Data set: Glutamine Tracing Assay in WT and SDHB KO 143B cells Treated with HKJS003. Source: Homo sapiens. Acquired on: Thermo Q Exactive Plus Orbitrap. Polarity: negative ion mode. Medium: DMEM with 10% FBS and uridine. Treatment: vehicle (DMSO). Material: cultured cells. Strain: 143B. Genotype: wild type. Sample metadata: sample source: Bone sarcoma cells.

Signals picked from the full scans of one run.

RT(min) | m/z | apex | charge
0.16 | 106.043 | 9.0e4 | -
0.16 | 162.893 | 8.1e4 | -
0.16 | 94.992 | 7.3e4 | -
0.23 | 155.036 | 2.0e5 | -
0.23 | 187.073 | 1.1e5 | -
0.23 | 146.046 | 9.7e4 | -
0.23 | 134.054 | 7.2e4 | -
0.25 | 108.032 | 1.3e5 | -
0.25 | 131.043 | 1.1e5 | -
0.25 | 85.003 | 9.5e4 | -
0.25 | 119.035 | 7.6e4 | -
0.28 | 248.973 | 8.6e4 | -
0.30 | 136.891 | 8.4e4 | -
0.33 | 87.019 | 7.0e4 | -
0.35 | 96.976 | 8.4e4 | -
0.35 | 127.039 | 8.2e4 | -
0.35 | 153.091 | 7.7e4 | -
0.37 | 219.007 | 7.4e4 | -
0.40 | 92.013 | 9.3e4 | -
0.42 | 227.068 | 7.5e4 | -
0.42 | 163.050 | 7.1e4 | -
0.45 | 179.071 | 7.3e4 | -
0.45 | 131.060 | 7.2e4 | -
0.45 | 162.893 | 7.1e4 | -
0.47 | 106.036 | 1.0e5 | -
0.47 | 152.082 | 8.1e4 | -
0.47 | 214.109 | 7.7e4 | -
0.47 | 186.157 | 7.0e4 | -
0.52 | 160.070 | 7.6e4 | -
0.52 | 199.081 | 7.1e4 | -
0.57 | 168.041 | 1.1e5 | -
0.57 | 107.060 | 8.1e4 | -
0.57 | 96.976 | 7.5e4 | -
0.57 | 216.052 | 7.4e4 | -
0.59 | 117.020 | 2.1e5 | -
0.59 | 107.037 | 2.0e5 | -
0.59 | 94.040 | 1.4e5 | -
0.59 | 132.029 | 1.1e5 | -
0.59 | 124.014 | 8.7e4 | -
0.59 | 85.003 | 8.6e4 | -
